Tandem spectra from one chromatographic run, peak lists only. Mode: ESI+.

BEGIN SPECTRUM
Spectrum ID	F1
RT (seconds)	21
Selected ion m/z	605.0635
mz	Relative intensity [%]
177.0450	3
285.0481	5
328.9303	14
336.0604	6
338.0526	5
338.0694	4
339.0510	4
340.0543	7
391.0645	7
393.0544	3
413.0233	100
431.0384	10
444.0562	11
445.0566	7
446.0488	7
509.0102	40
END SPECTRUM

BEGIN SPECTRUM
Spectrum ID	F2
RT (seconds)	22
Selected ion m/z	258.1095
mz	Relative intensity [%]
93.9444	8
95.0831	3
98.9209	4
98.9875	4
104.1049	3
125.0045	6
126.0674	4
139.9155	5
156.9335	10
176.0671	15
181.0717	4
198.0852	7
198.1231	7
216.0967	6
217.0193	100
217.1227	3
223.1291	8
258.1116	15
END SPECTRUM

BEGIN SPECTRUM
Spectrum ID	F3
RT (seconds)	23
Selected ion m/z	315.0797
mz	Relative intensity [%]
112.8952	8
114.8977	16
116.8902	5
135.0014	10
136.9395	4
150.9771	100
165.0900	4
167.0723	8
172.0807	4
182.0953	6
183.0902	6
187.0733	8
196.0991	4
196.1080	6
197.1088	6
199.1191	9
199.1340	6
210.0999	13
212.1217	4
217.0738	7
225.1036	5
226.1291	5
227.1168	25
232.9913	57
233.0503	7
233.0767	7
241.1301	9
254.8531	7
254.9722	32
254.9875	5
255.1134	49
255.1295	9
269.1303	33
287.1568	36
297.1253	48
END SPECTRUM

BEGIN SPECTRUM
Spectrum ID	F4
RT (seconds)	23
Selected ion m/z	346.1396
mz	Relative intensity [%]
72.9394	4
86.9645	4
97.0769	3
99.0938	6
100.9600	4
111.0912	5
112.0994	21
112.8978	3
115.1233	4
140.0030	3
143.0020	8
143.9755	3
152.9831	3
154.0200	10
156.0886	3
156.9796	5
165.9659	10
171.0235	10
181.9619	4
183.9933	6
199.0153	13
212.0220	9
214.0404	4
229.9966	4
240.0267	3
243.0109	12
247.9677	3
258.0304	39
284.0190	10
285.9984	4
302.0211	100
END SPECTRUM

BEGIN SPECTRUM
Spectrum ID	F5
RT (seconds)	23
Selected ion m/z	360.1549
mz	Relative intensity [%]
112.8947	32
136.9412	13
179.9772	4
180.0027	22
195.9786	25
239.1097	17
260.9467	4
261.9321	5
262.1033	14
272.1393	54
276.8969	19
277.9062	9
300.1389	10
300.1584	14
332.1629	100
342.1451	15
END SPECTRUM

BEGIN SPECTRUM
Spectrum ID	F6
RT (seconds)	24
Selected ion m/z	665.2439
mz	Relative intensity [%]
136.9404	62
138.9365	26
218.9427	29
220.9375	29
234.9163	30
236.9156	22
289.0561	40
302.9457	41
316.9137	26
318.9078	22
318.9255	24
320.9194	33
332.9004	17
371.0688	76
384.9463	20
387.0732	20
387.1130	32
402.9228	18
468.9362	18
469.0390	19
469.0591	59
469.1280	25
469.1531	33
480.9282	18
482.9204	36
484.9261	51
485.0834	20
501.0250	18
564.9323	34
566.9307	87
567.0167	100
567.0891	29
567.1065	29
567.1380	19
570.8393	19
604.9246	52
END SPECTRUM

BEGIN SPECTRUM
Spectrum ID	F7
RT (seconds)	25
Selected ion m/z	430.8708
mz	Relative intensity [%]
136.9406	98
234.9178	100
332.8957	65
430.8726	8
END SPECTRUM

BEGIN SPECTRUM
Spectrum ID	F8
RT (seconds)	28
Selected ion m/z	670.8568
mz	Relative intensity [%]
136.9770	3
176.8734	34
234.9196	36
294.9306	45
332.8997	27
332.9293	5
332.9473	16
392.9103	100
486.8386	13
566.7036	35
572.8325	21
572.8992	77
END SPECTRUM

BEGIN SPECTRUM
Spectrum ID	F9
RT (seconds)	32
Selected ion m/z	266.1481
mz	Relative intensity [%]
105.0710	4
123.0197	26
135.0502	4
135.0816	100
140.0521	18
148.0741	14
150.0875	5
159.1149	10
162.1281	5
164.0711	10
165.0645	10
224.1393	12
225.0493	6
231.1332	23
249.1081	12
249.1489	9
249.1961	6
END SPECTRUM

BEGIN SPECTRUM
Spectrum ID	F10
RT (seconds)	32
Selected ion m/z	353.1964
mz	Relative intensity [%]
127.0850	7
146.8749	9
148.8897	12
224.0590	8
232.9827	100
250.9919	12
251.1105	24
292.9844	13
293.0049	28
300.2129	9
307.0299	4
335.0595	9
335.1902	37
335.2144	23
END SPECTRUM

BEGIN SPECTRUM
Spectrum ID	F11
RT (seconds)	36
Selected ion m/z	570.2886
mz	Relative intensity [%]
116.9684	13
195.0365	100
570.2902	67
END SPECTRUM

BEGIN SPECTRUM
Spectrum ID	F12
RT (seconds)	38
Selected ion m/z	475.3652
mz	Relative intensity [%]
59.0640	4
100.1140	10
119.0834	4
293.1860	3
299.2027	3
302.1886	4
376.2603	77
414.2085	3
415.2090	24
416.2131	4
457.3307	3
473.8587	5
475.3647	100
END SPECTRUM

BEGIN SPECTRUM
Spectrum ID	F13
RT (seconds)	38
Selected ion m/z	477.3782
mz	Relative intensity [%]
100.1152	2
101.0740	2
101.1111	2
102.0903	2
102.1284	33
195.0307	4
255.2117	3
283.1511	1
293.1875	3
300.2035	2
301.2152	5
302.1963	1
305.0475	1
327.1672	3
331.0460	3
339.1678	2
357.1672	5
376.2592	42
376.2895	1
377.2671	4
378.2713	3
417.1567	1
417.1829	1
417.1963	5
417.2163	2
435.2034	2
441.2925	2
441.3444	1
459.0019	1
477.3789	100
END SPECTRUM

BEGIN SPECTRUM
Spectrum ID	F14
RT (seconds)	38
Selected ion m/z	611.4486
mz	Relative intensity [%]
195.0372	7
196.0403	2
219.1759	28
355.0653	2
376.2625	50
386.2024	2
398.2408	4
417.1694	2
533.1892	3
551.1176	2
551.2094	6
555.1053	2
611.4540	100
END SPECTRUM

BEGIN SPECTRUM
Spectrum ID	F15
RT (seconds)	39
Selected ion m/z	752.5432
mz	Relative intensity [%]
376.2607	98
377.2639	100
END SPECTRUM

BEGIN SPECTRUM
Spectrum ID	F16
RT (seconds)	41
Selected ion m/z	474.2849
mz	Relative intensity [%]
59.0633	44
60.0662	5
60.0834	5
119.0861	12
135.0812	4
331.1305	3
376.2592	5
387.1980	3
414.2068	100
415.2124	13
432.2209	5
END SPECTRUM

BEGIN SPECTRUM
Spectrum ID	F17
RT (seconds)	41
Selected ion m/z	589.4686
mz	Relative intensity [%]
156.1747	34
195.0357	1
201.0432	3
214.1562	7
214.2168	33
376.2589	18
395.0766	6
529.2519	2
571.3609	2
587.6066	2
589.4694	100
END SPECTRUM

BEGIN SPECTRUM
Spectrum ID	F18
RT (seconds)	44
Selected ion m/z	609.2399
mz	Relative intensity [%]
116.9672	10
134.9795	5
195.0356	100
415.2012	6
415.2221	9
547.2068	8
548.9613	11
573.1920	3
592.2352	13
609.2437	47
END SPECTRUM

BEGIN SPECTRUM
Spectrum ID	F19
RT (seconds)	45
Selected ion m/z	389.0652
mz	Relative intensity [%]
116.9688	32
134.9793	4
195.0369	100
371.0559	15
389.0654	5
END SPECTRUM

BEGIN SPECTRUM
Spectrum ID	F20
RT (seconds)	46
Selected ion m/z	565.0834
mz	Relative intensity [%]
116.9680	4
195.0367	27
268.9514	3
310.9982	6
329.0077	14
371.0558	100
565.0827	7
END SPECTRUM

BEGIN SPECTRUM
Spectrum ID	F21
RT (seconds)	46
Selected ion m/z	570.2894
mz	Relative intensity [%]
116.9682	12
195.0366	100
570.2897	82
END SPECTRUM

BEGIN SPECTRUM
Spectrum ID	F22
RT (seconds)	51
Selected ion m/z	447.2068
mz	Relative intensity [%]
59.0620	1
95.0289	1
116.9700	1
143.0909	1
161.0900	1
165.0321	11
175.0149	1
195.0365	11
234.9659	1
241.0659	4
253.0840	4
275.0738	1
297.1271	7
308.9762	1
352.0761	1
353.1898	16
368.9730	1
368.9922	2
387.1786	1
387.1952	2
389.0586	1
391.1383	7
391.1691	1
391.1956	1
405.9490	4
429.0065	3
429.0236	3
429.9018	1
447.2059	100
END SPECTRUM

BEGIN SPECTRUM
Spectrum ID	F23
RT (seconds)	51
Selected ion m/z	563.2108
mz	Relative intensity [%]
116.9681	13
195.0349	100
369.0381	13
371.0571	7
563.2184	35
END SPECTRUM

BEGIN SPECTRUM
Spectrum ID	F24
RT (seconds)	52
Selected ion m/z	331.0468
mz	Relative intensity [%]
98.9764	7
116.9661	1
123.0863	2
126.0213	7
128.0031	9
137.0378	1
140.0088	3
163.0574	3
179.0493	4
207.0410	7
207.0502	5
225.0531	18
253.0088	7
269.0442	26
273.0242	16
287.0580	37
314.1529	2
331.0465	100
END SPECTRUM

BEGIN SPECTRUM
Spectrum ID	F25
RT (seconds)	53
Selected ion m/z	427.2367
mz	Relative intensity [%]
59.0639	29
195.0408	6
232.9961	15
304.9037	7
313.2210	3
381.9963	11
409.3058	9
427.2370	100
END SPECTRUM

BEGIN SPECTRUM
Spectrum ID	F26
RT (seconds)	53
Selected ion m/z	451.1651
mz	Relative intensity [%]
117.0096	2
135.0202	1
147.0233	4
165.0303	5
165.0494	1
175.0150	11
175.0340	2
181.0249	7
231.0787	5
275.0679	7
304.8655	2
313.1187	1
313.1336	1
321.0330	6
331.1308	31
331.1558	1
339.0407	5
369.1802	4
377.0897	15
387.1944	19
390.9706	5
395.1065	32
433.1575	10
451.1658	100
END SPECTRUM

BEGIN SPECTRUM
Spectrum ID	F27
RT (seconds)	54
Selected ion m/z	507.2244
mz	Relative intensity [%]
165.0275	6
175.0212	9
195.0368	28
231.0794	4
331.1287	12
377.0895	6
377.1018	6
383.9715	10
395.1025	12
395.1222	5
405.9523	9
447.1364	4
451.1665	100
465.1790	4
488.9676	6
489.1173	12
END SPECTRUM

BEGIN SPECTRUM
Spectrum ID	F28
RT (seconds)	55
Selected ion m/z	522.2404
mz	Relative intensity [%]
260.9912	8
337.0244	12
393.0870	36
393.1240	4
440.1257	4
449.1485	100
505.2173	12
522.2410	11
END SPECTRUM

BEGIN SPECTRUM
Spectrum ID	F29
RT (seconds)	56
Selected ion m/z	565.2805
mz	Relative intensity [%]
59.0632	9
116.9678	5
195.0355	30
268.9499	4
310.9991	7
329.0092	13
371.0554	100
509.2183	12
565.2811	86
END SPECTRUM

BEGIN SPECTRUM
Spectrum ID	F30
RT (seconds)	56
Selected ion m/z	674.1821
mz	Relative intensity [%]
195.0370	4
441.9859	16
442.0069	4
479.9645	4
498.1399	5
511.1541	4
511.1668	4
541.1293	4
558.1304	4
559.1375	7
559.1508	17
559.1740	5
560.1584	9
570.1685	8
570.1885	5
614.1622	100
615.2169	3
618.0089	10
632.1827	4
633.1671	15
636.0132	9
655.9885	3
674.1879	76
END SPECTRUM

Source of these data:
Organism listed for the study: Homo sapiens/Rattus norvegicus
Method: QTOF positive mode
Study: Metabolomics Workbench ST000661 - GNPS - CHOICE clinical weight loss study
